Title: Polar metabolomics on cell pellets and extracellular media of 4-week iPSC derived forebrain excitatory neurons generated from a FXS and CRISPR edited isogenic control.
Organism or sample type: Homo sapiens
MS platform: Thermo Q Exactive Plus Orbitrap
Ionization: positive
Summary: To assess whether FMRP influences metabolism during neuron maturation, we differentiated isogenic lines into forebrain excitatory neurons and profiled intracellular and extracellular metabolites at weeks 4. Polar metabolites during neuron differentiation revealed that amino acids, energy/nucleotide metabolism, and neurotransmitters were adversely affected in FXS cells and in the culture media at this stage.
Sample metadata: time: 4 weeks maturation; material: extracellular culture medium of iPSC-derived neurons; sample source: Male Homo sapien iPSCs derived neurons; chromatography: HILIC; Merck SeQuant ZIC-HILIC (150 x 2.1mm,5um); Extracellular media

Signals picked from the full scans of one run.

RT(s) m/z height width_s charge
482 348.070 8.3e4 9 -
482 333.128 7.1e4 9 -
484 182.093 3.7e5 29 -
484 142.123 2.9e5 20 -
484 369.061 2.1e5 21 -
484 253.023 1.3e5 37 -
484 219.073 1.2e5 10 -
484 99.067 1.1e5 13 -
484 708.511 9.5e4 45 -
484 234.054 8.6e4 27 -
484 161.096 6.1e4 20 -
484 97.085 5.5e4 14 -
485 389.048 2.4e5 20 -
485 368.092 2.3e5 9 -
485 110.076 1.6e5 11 -
485 156.095 1.4e5 11 -
485 213.022 1.2e5 10 -
485 559.095 7.4e4 7 -
486 102.128 4.6e5 102 -
486 125.108 4.1e5 68 -
486 138.066 3.0e5 53 -
486 324.115 2.6e5 13 -
486 210.072 2.3e5 17 -
486 209.033 1.9e5 40 -
486 346.097 1.8e5 13 -
486 143.154 1.7e5 134 -
486 358.065 1.5e5 14 -
486 209.038 1.3e5 19 -
486 158.078 8.7e4 24 -
486 75.094 6.2e4 11 -
486 368.069 5.0e4 14 -
488 88.113 2.3e5 105 -
488 337.109 2.0e5 10 -
488 557.099 1.8e5 11 -
488 166.098 1.8e5 145 -
488 251.054 1.7e5 11 -
488 124.041 1.6e5 24 -
488 521.125 1.3e5 10 -
488 110.063 1.3e5 14 -
488 156.059 9.1e4 27 -
488 211.029 8.6e4 43 -
488 239.128 5.3e4 26 -
489 207.014 3.7e5 16 -
489 146.093 3.4e5 17 -
489 402.128 3.0e5 14 -
489 173.092 2.5e5 10 -
489 505.148 2.4e5 10 -
489 85.029 1.8e5 14 -
489 353.074 1.6e5 11 -
489 152.071 1.5e5 9 -
489 225.054 1.4e5 11 -
489 150.103 1.3e5 37 -
489 499.144 1.0e5 6 -
489 536.142 7.1e4 9 -
489 120.102 4.9e4 19 -
491 331.093 2.4e5 11 -
491 380.047 2.0e5 10 -
491 91.030 1.8e5 135 -
491 112.040 1.8e5 16 -
491 315.127 1.6e5 10 -
491 368.185 1.5e5 10 -
491 291.640 1.3e5 20 -
491 156.097 1.2e5 20 -
491 461.183 1.2e5 6 -
491 375.065 1.2e5 9 -
491 193.058 1.1e5 7 -
491 226.050 1.1e5 13 -
491 126.022 9.7e4 10 -
491 124.112 9.6e4 114 -
491 156.102 9.3e4 29 -
491 168.113 8.2e4 49 -
491 96.056 7.5e4 53 -
491 290.269 5.6e4 17 -
491 216.123 4.9e4 9 -
492 113.071 4.5e5 39 -
492 527.142 2.8e5 11 -
492 582.273 2.0e5 22 -
492 673.198 1.3e5 9 -
492 179.056 9.7e4 29 -
492 548.098 9.6e4 7 -
492 170.081 7.9e4 111 -
492 400.244 7.3e4 20 -
492 160.181 7.3e4 13 -
492 140.071 6.9e4 19 -
494 105.045 1.5e5 125 -
494 695.191 1.2e5 10 -
494 275.103 6.9e4 13 -
494 163.087 6.6e4 23 -
494 279.101 6.4e4 7 -
494 198.128 6.2e4 29 -
495 533.157 4.6e5 10 1
495 244.098 4.1e5 22 -
495 216.232 1.6e5 121 -
495 134.071 1.3e5 73 -
495 82.053 1.3e5 6 -
495 733.159 1.1e5 7 -
495 121.084 6.6e4 102 -
495 115.051 6.4e4 39 -
496 75.100 4.3e5 174 -
496 731.164 2.3e5 10 -
